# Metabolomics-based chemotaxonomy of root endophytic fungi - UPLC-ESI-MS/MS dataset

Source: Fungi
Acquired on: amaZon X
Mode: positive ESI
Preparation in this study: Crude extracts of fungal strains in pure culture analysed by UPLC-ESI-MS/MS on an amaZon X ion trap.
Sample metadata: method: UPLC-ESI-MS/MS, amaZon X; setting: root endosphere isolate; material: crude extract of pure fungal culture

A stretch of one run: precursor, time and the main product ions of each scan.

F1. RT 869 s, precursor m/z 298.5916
165.038 43
200.146 124
215.021 123
215.896 333
230.860 29
242.053 290
251.122 569
253.076 512
253.244 203
256.147 999
261.146 93
271.085 144
276.832 51
293.834 455

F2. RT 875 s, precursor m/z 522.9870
255.110 103
297.114 244
298.324 999
299.319 141
351.255 134
463.302 143
465.322 766
477.389 97
478.363 83
487.781 93
503.336 101
504.312 104
506.316 94
507.375 133

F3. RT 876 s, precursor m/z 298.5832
130.145 71
172.207 169
183.143 97
184.176 198
195.240 114
202.021 81
245.209 213
252.116 871
252.820 999
263.022 153
268.296 76
271.206 219
279.929 468
296.334 93

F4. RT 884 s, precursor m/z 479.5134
167.993 294
197.061 999
239.081 280
307.174 290
356.083 258
401.272 281
421.270 326
432.194 297
433.150 337
434.331 371
435.301 588
460.268 498
461.320 624
462.272 291

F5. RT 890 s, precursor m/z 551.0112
283.076 25
296.343 69
298.342 999
299.336 151
300.281 32
341.277 22
419.171 30
433.209 32
441.303 21
447.395 29
491.439 35
505.262 33
534.745 30
535.344 317

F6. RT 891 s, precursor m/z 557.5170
168.991 275
189.178 281
313.112 366
329.082 303
371.168 999
431.155 306
483.897 259
497.483 357
513.334 314
539.334 772
540.301 355
541.294 494
542.086 306
555.218 625

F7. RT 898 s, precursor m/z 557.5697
371.179 482
416.331 150
439.253 157
488.227 151
503.450 155
509.711 158
515.159 138
520.252 140
538.319 196
538.910 148
539.332 999
540.286 539
541.270 307
555.220 843

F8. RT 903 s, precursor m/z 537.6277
197.113 134
213.077 145
255.147 999
256.114 247
284.295 52
392.178 62
421.292 69
479.291 155
491.356 76
491.557 57
492.506 70
497.230 318
518.580 74
519.244 51

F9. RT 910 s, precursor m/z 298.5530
112.083 96
137.116 319
237.271 237
250.990 248
252.898 390
253.163 79
256.178 394
268.170 999
275.740 451
279.147 648

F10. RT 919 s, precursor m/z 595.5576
213.065 48
255.145 260
256.089 31
271.103 284
311.082 33
313.170 999
314.147 151
315.110 41
331.111 30
470.202 30
509.141 37
537.284 42
577.146 36
579.157 30

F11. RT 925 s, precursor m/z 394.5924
133.117 29
134.090 999
135.080 70
210.088 20
252.119 50
282.211 86
308.204 23
322.234 269
323.232 401
324.175 99
377.173 33

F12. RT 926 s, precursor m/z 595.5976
255.152 313
271.116 196
313.180 999
314.144 160
315.063 65
449.318 87
469.160 137
509.234 232
510.292 89
551.455 80
576.466 100
577.302 88
578.190 80
579.457 76

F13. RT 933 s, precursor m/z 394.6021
134.086 999
135.016 80
173.042 72
199.089 79
267.227 81
268.073 469
281.163 144
309.212 79
322.222 260
323.278 507
324.257 69
336.178 100
376.295 73
377.233 224

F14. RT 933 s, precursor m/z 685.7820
259.022 392
332.101 330
356.022 288
407.272 639
491.117 480
497.335 288
601.397 398
612.053 347
616.154 335
623.523 302
654.741 553
663.959 475
683.233 999
684.276 646

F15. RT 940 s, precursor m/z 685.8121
314.210 856
428.934 591
430.103 804
464.334 999
523.150 589
528.335 551
548.130 805
597.334 778
611.420 740
629.241 950
638.994 519
647.116 518
656.490 602
667.362 870

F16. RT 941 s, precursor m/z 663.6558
336.160 21
495.257 283
496.267 169
497.222 37
549.260 23
550.380 24
551.299 778
552.299 428
553.274 66
607.284 999
607.670 44
608.280 256
609.394 24

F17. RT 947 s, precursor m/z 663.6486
336.186 126
337.169 42
449.197 54
495.237 264
496.225 178
497.239 52
543.310 42
549.242 138
551.260 911
552.222 452
553.294 47
607.304 999
608.297 258
661.461 40

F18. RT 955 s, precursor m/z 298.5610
203.116 328
226.208 195
239.303 511
244.116 447
250.960 632
252.147 462
255.209 999
256.147 932
268.181 942
282.146 538

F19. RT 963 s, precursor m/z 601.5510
293.173 107
305.303 58
341.256 75
349.171 999
350.208 244
415.153 101
459.304 280
473.398 69
543.264 83
545.389 115
582.425 85
583.260 115
584.280 90
599.362 640

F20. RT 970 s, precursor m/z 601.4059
349.184 735
350.204 137
371.223 141
415.141 166
416.183 187
433.121 166
433.295 199
459.345 126
563.363 114
582.458 167
583.303 205
584.366 127
599.277 999
599.475 329

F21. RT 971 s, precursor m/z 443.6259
175.164 310
205.116 299
259.115 312
261.017 965
275.157 361
311.217 434
385.220 955
386.333 482
397.213 450
399.212 596
424.327 385
425.213 999
426.252 453
427.272 913

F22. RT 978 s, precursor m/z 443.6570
188.975 308
261.039 480
275.052 426
309.190 248
311.168 477
317.130 304
359.152 285
385.256 999
397.186 552
399.174 743
424.272 394
425.264 770
426.247 407
427.178 322

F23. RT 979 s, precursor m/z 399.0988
147.079 200
157.072 249
198.977 513
217.099 190
283.243 180
284.282 225
296.351 266
299.080 999
311.186 243
327.196 211
341.211 441
370.209 201
380.260 341
383.270 179

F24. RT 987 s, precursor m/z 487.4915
264.093 390
305.091 999
315.070 268
319.065 184
367.202 188
415.208 320
427.274 354
429.264 783
441.161 241
443.220 189
445.174 188
467.276 270
469.337 446
485.311 221

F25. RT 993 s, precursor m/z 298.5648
109.010 37
135.084 762
184.056 389
250.989 615
251.147 182
268.211 999
280.053 371
281.178 402
282.147 664
296.865 364

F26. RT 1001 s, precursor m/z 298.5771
171.022 282
171.960 147
228.866 999
252.772 175
253.059 182
268.241 168
270.296 127
278.980 37

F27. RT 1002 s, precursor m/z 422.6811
134.124 349
148.132 169
195.083 40
296.208 89
321.196 48
322.219 69
323.205 44
336.245 999
337.225 418
338.216 82
350.252 91
351.205 55
377.213 82
378.190 35

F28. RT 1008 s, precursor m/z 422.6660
134.084 271
135.076 30
148.129 144
162.089 31
296.226 56
322.252 91
323.232 30
336.241 999
337.250 350
338.274 69
350.244 117
351.238 80
377.298 47
378.261 37

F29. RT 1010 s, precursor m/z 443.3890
247.131 310
261.057 999
283.209 268
371.206 278
383.104 288
385.258 821
386.226 406
399.139 254
423.340 316
424.366 311
425.268 355
426.262 283
427.295 587
441.365 514

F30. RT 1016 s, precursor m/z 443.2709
261.035 919
306.777 694
311.339 723
315.109 639
357.061 479
371.165 484
383.286 487
385.332 530
397.100 697
399.150 813
424.367 999
426.439 494
427.227 777
441.169 487
